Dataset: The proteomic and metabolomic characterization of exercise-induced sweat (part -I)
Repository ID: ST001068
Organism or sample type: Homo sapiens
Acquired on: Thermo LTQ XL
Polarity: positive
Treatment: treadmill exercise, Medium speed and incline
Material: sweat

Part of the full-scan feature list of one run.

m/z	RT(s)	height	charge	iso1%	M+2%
106.045	52	1.8e5	-	-	-
81.988	52	1.4e5	-	-	-
126.127	52	2.1e5	-	-	-
64.016	53	1.5e7	-	-	-
105.042	53	2.7e6	-	-	-
79.990	53	1.5e6	-	-	-
78.066	53	4.0e5	-	-	-
65.019	53	4.2e5	-	-	-
83.021	53	1.6e5	-	-	-
427.159	54	1.7e5	-	-	-
61.039	54	6.2e6	-	-	-
121.072	54	3.8e5	-	-	-
102.066	55	2.3e5	-	-	-
267.194	56	6.3e6	1	22	2
409.150	56	2.1e5	-	-	-
347.182	58	2.1e5	-	-	-
371.326	62	1.5e5	-	-	-
102.128	62	3.0e5	-	-	-
235.119	65	1.9e5	-	-	-
139.050	66	1.9e7	1	7	-
344.299	67	2.6e5	-	-	-
136.048	68	1.8e5	-	-	-
186.876	68	1.7e5	-	-	-
87.092	68	1.4e5	-	-	-
227.125	68	2.6e5	-	-	-
114.066	68	1.4e6	-	-	-
343.295	69	9.5e5	-	-	-
118.122	69	3.2e5	-	-	-
371.323	69	1.4e5	-	-	-
90.055	70	2.4e5	-	-	-
118.086	70	2.4e5	-	-	-
116.070	70	1.4e5	-	-	-
74.096	73	1.4e6	-	-	-
371.327	77	1.4e5	-	-	-
104.107	77	1.1e7	1	6	-
186.872	78	1.4e5	-	-	-
90.055	81	1.6e5	-	-	-
301.285	82	2.2e5	-	-	-
150.112	83	5.1e5	-	-	-
179.040	83	5.5e5	-	-	-
177.043	83	5.3e5	-	-	-
90.091	85	4.6e6	1	4	-
72.081	85	1.9e5	-	-	-
285.047	86	2.5e5	-	-	-
287.044	87	2.0e5	-	-	-
181.037	88	1.6e5	-	-	-
186.881	91	1.3e5	-	-	-
309.226	92	1.6e5	-	-	-
74.060	94	1.3e5	-	-	-
309.227	99	1.4e5	-	-	-
186.867	101	1.3e5	-	-	-
309.226	103	1.7e5	-	-	-
246.170	104	1.4e5	-	-	-
74.096	109	1.5e6	-	-	-
87.091	109	1.4e5	-	-	-
331.209	109	1.2e6	-	-	-
273.167	109	1.2e6	-	-	-
104.107	109	3.2e5	-	-	-
273.168	112	6.0e5	-	-	-
186.868	114	1.5e5	-	-	-
139.050	114	1.3e5	-	-	-
104.107	116	1.3e5	-	-	-
87.092	121	1.5e5	-	-	-
100.112	122	2.9e5	-	-	-
124.087	125	1.4e5	-	-	-
186.877	128	1.5e5	-	-	-
124.087	129	1.5e5	-	-	-
331.209	130	4.4e5	-	-	-
126.022	134	1.5e5	-	-	-
124.087	134	1.4e5	-	-	-
186.871	134	1.4e5	-	-	-
104.107	136	1.8e5	-	-	-
273.167	140	1.0e6	-	-	-
331.209	140	7.7e5	-	-	-
347.184	140	2.8e5	-	-	-
186.873	141	1.4e5	-	-	-
186.874	147	1.4e5	-	-	-
186.867	148	1.4e5	-	-	-
61.039	152	1.4e5	-	-	-
116.089	152	1.9e5	-	-	-
182.160	153	1.6e5	-	-	-
115.086	154	2.5e6	-	-	-
251.185	162	1.5e5	-	-	-
273.167	163	5.5e5	-	-	-
331.208	163	4.9e5	-	-	-
409.152	163	1.4e5	-	-	-
273.169	168	1.3e5	-	-	-
427.160	169	2.3e5	-	-	-
118.086	169	4.9e5	-	-	-
133.105	170	3.7e5	-	-	-
174.014	171	1.4e5	-	-	-
139.119	171	1.2e7	-	-	-
176.113	171	9.1e6	-	-	-
132.102	171	5.4e6	-	-	-
166.086	171	2.1e6	-	-	-
175.110	171	7.0e5	-	-	-
138.116	172	5.0e5	-	-	-
129.104	172	4.9e5	-	-	-
167.089	172	2.3e5	-	-	-
409.146	174	1.5e5	-	-	-
86.096	175	5.3e5	-	-	-
61.039	176	1.4e5	-	-	-
331.209	177	1.9e5	-	-	-
251.186	177	1.7e5	-	-	-
409.150	178	1.7e5	-	-	-
92.110	179	1.1e6	-	-	-
331.208	181	2.1e5	-	-	-
90.055	183	1.3e5	-	-	-
62.060	183	2.2e5	-	-	-
116.070	185	1.6e5	-	-	-
88.075	186	2.5e5	-	-	-
273.167	189	4.0e5	-	-	-
331.209	189	4.0e5	-	-	-
116.070	191	1.3e5	-	-	-
87.091	192	1.3e5	-	-	-
273.167	194	5.3e5	-	-	-
331.209	194	4.3e5	-	-	-
251.185	194	1.6e5	-	-	-
124.087	195	1.4e5	-	-	-
186.873	196	1.4e5	-	-	-
186.868	196	1.4e5	-	-	-
331.206	198	1.6e5	-	-	-
150.058	199	3.6e5	-	-	-
122.081	199	1.6e5	-	-	-
251.185	199	1.5e5	-	-	-
158.068	200	2.2e5	-	-	-
156.072	201	5.5e6	-	-	-
138.048	201	3.3e5	-	-	-
155.069	201	2.6e5	-	-	-
109.063	202	1.6e5	-	-	-
125.938	205	1.3e5	-	-	-
251.185	206	1.5e5	-	-	-
204.122	208	1.6e5	-	-	-
273.167	208	4.5e5	-	-	-
331.209	208	3.9e5	-	-	-
86.096	209	1.5e5	-	-	-
188.070	213	2.9e5	-	-	-
205.097	214	1.5e6	-	-	-
90.055	215	1.4e5	-	-	-
206.100	216	2.1e5	-	-	-
427.159	216	1.5e5	-	-	-
251.184	216	1.3e5	-	-	-
72.081	217	4.2e5	-	-	-
118.086	217	3.4e6	-	-	-
77.091	217	4.7e5	-	-	-
123.096	218	1.4e5	-	-	-
124.100	218	5.4e6	-	-	-
119.089	219	2.2e5	-	-	-
116.070	220	4.2e6	-	-	-
117.074	222	2.5e5	-	-	-
122.084	222	8.8e6	-	-	-
75.075	222	1.9e5	-	-	-
70.065	222	1.8e5	-	-	-
186.883	222	1.7e5	-	-	-
121.081	223	2.6e5	-	-	-
208.884	227	1.3e5	-	-	-
122.924	228	9.7e5	-	-	-
80.987	228	1.3e5	-	-	-
208.883	230	1.4e5	-	-	-
206.886	230	6.0e5	-	-	-
292.845	230	1.4e5	-	-	-
81.988	231	2.0e6	-	-	-
290.847	231	4.3e5	-	-	-
124.922	232	1.7e5	-	-	-
79.990	232	2.5e7	1	2	-
292.843	233	1.4e5	-	-	-
186.875	235	1.5e5	-	-	-
208.884	236	1.4e5	-	-	-
124.922	237	1.5e5	-	-	-
186.882	238	1.4e5	-	-	-
289.140	239	1.4e5	-	-	-
289.141	247	2.3e5	-	-	-
268.021	249	1.3e5	-	-	-
192.108	252	1.4e6	-	-	-
182.081	252	6.0e5	-	-	-
289.141	257	1.9e5	-	-	-
347.183	258	1.4e5	-	-	-
273.167	259	2.0e5	-	-	-
289.141	262	1.5e5	-	-	-
273.168	266	1.4e5	-	-	-
242.926	270	2.6e5	-	-	-
64.010	271	2.7e5	-	-	-
186.874	271	1.7e5	-	-	-
186.863	272	1.5e5	-	-	-
106.045	273	9.6e5	-	-	-
65.013	273	4.2e5	-	-	-
64.008	273	3.0e5	-	-	-
64.009	273	5.7e5	-	-	-
64.005	273	2.4e5	-	-	-
64.020	273	5.6e5	-	-	-
64.011	274	1.1e6	-	-	-
106.039	274	2.2e5	-	-	-
90.976	274	6.6e6	-	-	-
227.955	275	4.9e5	-	-	-
124.100	275	1.5e5	-	-	-
498.900	275	5.7e5	-	-	-
363.930	275	2.2e5	-	-	-
228.956	275	1.9e5	-	-	-
158.964	276	1.1e7	-	-	-
199.990	276	2.0e5	-	-	-
64.016	276	9.5e7	-	-	-
105.042	276	1.9e7	-	-	-
430.913	276	1.6e6	-	-	-
362.926	276	3.0e6	-	-	-
295.943	276	2.0e5	-	-	-
118.086	277	1.5e5	-	-	-
124.100	277	1.3e5	-	-	-
78.031	278	1.8e5	-	-	-
226.951	278	1.4e7	-	-	-
294.939	278	3.5e6	-	-	-
159.967	278	2.9e5	-	-	-
65.019	278	2.2e6	-	-	-
228.956	278	2.1e5	-	-	-
186.870	278	1.9e5	-	-	-
431.918	278	1.6e5	-	-	-
132.003	279	1.7e6	-	-	-
64.025	279	2.4e5	-	-	-
295.942	279	2.0e5	-	-	-
116.070	279	1.5e5	-	-	-
88.075	280	1.3e5	-	-	-
64.020	280	6.3e5	-	-	-
100.112	280	2.1e5	-	-	-
64.024	280	2.3e5	-	-	-
186.867	280	1.6e5	-	-	-
136.982	280	2.5e5	-	-	-
363.928	281	1.9e5	-	-	-
199.990	281	1.8e5	-	-	-
64.005	284	1.4e5	-	-	-
64.026	284	2.0e5	-	-	-
64.011	284	4.6e5	-	-	-
64.024	285	2.4e5	-	-	-
118.086	285	1.7e5	-	-	-
228.955	286	1.7e5	-	-	-
64.008	287	2.2e5	-	-	-
295.942	288	1.6e5	-	-	-
64.010	289	3.4e5	-	-	-
242.926	290	1.4e5	-	-	-
186.866	291	1.4e5	-	-	-
186.886	291	1.6e5	-	-	-
116.070	291	1.9e5	-	-	-
64.020	294	3.2e5	-	-	-
116.070	296	1.3e5	-	-	-
64.020	297	3.0e5	-	-	-
139.119	297	2.1e5	-	-	-
64.020	300	1.9e5	-	-	-
116.070	300	1.5e5	-	-	-
81.988	301	1.4e5	-	-	-
115.086	304	2.6e5	-	-	-
74.060	307	1.6e5	-	-	-
116.070	308	1.7e5	-	-	-
186.873	309	1.7e5	-	-	-
120.065	310	1.6e5	-	-	-
186.860	310	1.5e5	-	-	-
186.876	312	1.6e5	-	-	-
74.060	313	1.5e5	-	-	-
120.065	313	1.7e5	-	-	-
125.076	316	1.4e5	-	-	-
116.070	324	1.8e5	-	-	-
186.864	325	1.4e5	-	-	-
162.112	326	2.9e5	-	-	-
81.988	326	1.3e5	-	-	-
90.055	327	2.0e6	-	-	-
94.062	327	8.5e5	-	-	-
118.086	330	1.9e5	-	-	-
124.086	336	1.3e5	-	-	-
115.086	343	1.3e5	-	-	-
124.087	343	1.4e5	-	-	-
139.119	344	1.5e5	-	-	-
150.014	345	3.1e5	-	-	-
132.076	345	1.6e5	-	-	-
106.049	346	7.3e5	-	-	-
118.086	346	1.6e5	-	-	-
133.060	346	4.7e5	-	-	-
147.076	348	2.7e5	-	-	-
124.087	351	1.4e5	-	-	-
124.087	353	1.3e5	-	-	-
65.019	353	1.6e5	-	-	-
90.055	354	1.6e5	-	-	-
76.039	355	5.6e5	-	-	-
81.988	355	1.4e5	-	-	-
79.043	355	1.3e5	-	-	-
226.951	357	1.6e5	-	-	-
116.070	359	1.7e5	-	-	-
90.091	361	1.6e5	-	-	-
74.060	362	2.0e5	-	-	-
195.122	362	1.4e5	-	-	-
90.055	364	1.3e5	-	-	-
75.100	365	1.5e5	-	-	-
65.019	366	1.6e5	-	-	-
139.119	366	1.6e5	-	-	-
173.091	366	1.6e5	-	-	-
124.087	366	1.3e5	-	-	-
195.123	367	1.5e5	-	-	-
116.070	369	1.4e5	-	-	-
75.100	371	1.5e5	-	-	-
195.122	371	1.3e5	-	-	-
186.872	372	1.6e5	-	-	-
90.091	373	1.3e5	-	-	-
124.087	374	1.5e5	-	-	-
195.123	374	1.4e5	-	-	-
75.100	376	1.7e5	-	-	-
116.070	378	1.6e5	-	-	-
186.866	378	1.3e5	-	-	-
159.076	378	1.5e6	-	-	-
198.085	378	5.1e5	-	-	-
176.103	379	7.8e6	1	6	-
90.091	380	1.9e5	-	-	-
186.862	380	1.6e5	-	-	-
124.087	381	1.9e5	-	-	-
195.122	382	1.4e5	-	-	-
75.099	385	1.4e5	-	-	-
186.868	386	1.5e5	-	-	-
90.091	386	1.4e5	-	-	-
148.060	386	1.7e6	-	-	-
154.074	387	3.4e6	-	-	-
136.064	387	3.1e5	-	-	-
195.122	388	1.5e5	-	-	-
139.119	388	1.7e5	-	-	-
156.077	391	3.6e6	1	5	-
165.088	391	2.4e6	-	-	-
195.123	392	1.6e5	-	-	-
90.091	392	1.3e5	-	-	-
90.055	393	1.7e5	-	-	-
116.070	393	1.6e5	-	-	-
124.086	393	1.4e5	-	-	-
139.055	395	4.7e5	-	-	-
134.044	395	3.9e5	-	-	-
75.100	398	1.5e5	-	-	-
90.091	398	1.4e5	-	-	-
186.881	400	1.8e5	-	-	-
251.185	400	1.3e5	-	-	-
75.100	402	1.8e5	-	-	-
124.086	403	1.4e5	-	-	-
186.859	405	1.5e5	-	-	-
72.080	406	1.5e5	-	-	-
116.070	408	1.9e5	-	-	-
72.081	410	1.3e5	-	-	-
90.091	410	1.3e5	-	-	-
124.086	410	1.5e5	-	-	-
75.100	411	1.9e5	-	-	-
90.055	412	1.4e5	-	-	-
195.122	415	2.0e5	-	-	-
116.070	416	1.4e5	-	-	-
124.086	416	1.5e5	-	-	-
186.882	420	1.8e5	-	-	-
87.091	423	2.3e5	-	-	-
116.070	424	2.1e5	-	-	-
72.081	425	1.5e5	-	-	-
195.122	426	2.0e5	-	-	-
124.086	426	1.6e5	-	-	-
75.100	427	1.8e5	-	-	-
90.055	429	1.4e5	-	-	-
186.879	432	1.7e5	-	-	-
369.247	433	2.2e5	-	-	-
184.123	433	1.9e5	-	-	-
251.040	433	1.5e5	-	-	-
185.127	433	6.5e6	-	-	-
79.989	433	6.1e5	-	-	-
249.045	433	1.3e6	-	-	-
175.119	433	7.8e5	-	-	-
186.887	434	1.7e5	-	-	-
186.881	436	1.6e5	-	-	-
251.184	436	1.5e5	-	-	-
124.087	436	1.5e5	-	-	-
75.099	437	1.5e5	-	-	-
87.091	438	2.0e5	-	-	-
90.091	438	1.7e5	-	-	-
186.868	438	1.8e5	-	-	-
195.123	438	1.6e5	-	-	-
251.184	440	1.6e5	-	-	-
185.127	441	4.4e5	-	-	-
154.124	441	2.5e5	-	-	-
116.070	441	1.7e5	-	-	-
147.112	442	2.2e6	1	8	-
155.127	442	6.5e6	-	-	-
137.103	442	5.3e5	-	-	-
130.086	442	3.2e5	-	-	-
133.097	446	4.1e6	1	5	-
115.086	446	7.3e5	-	-	-
116.070	446	6.5e5	-	-	-
70.065	446	1.3e5	-	-	-
186.883	447	1.6e5	-	-	-
72.080	447	1.4e5	-	-	-
90.092	447	1.5e5	-	-	-
75.100	449	2.0e5	-	-	-
124.087	451	1.7e5	-	-	-
90.091	451	1.7e5	-	-	-
251.185	454	1.5e5	-	-	-
116.070	455	1.6e5	-	-	-
73.076	457	1.5e5	-	-	-
90.055	457	1.7e5	-	-	-
90.092	458	1.5e5	-	-	-
186.869	460	2.2e5	-	-	-
72.081	460	1.4e5	-	-	-
115.086	463	1.5e5	-	-	-
86.096	463	1.4e5	-	-	-
186.878	467	2.0e5	-	-	-
90.055	467	2.0e5	-	-	-
116.070	468	1.6e5	-	-	-
75.100	469	1.6e5	-	-	-
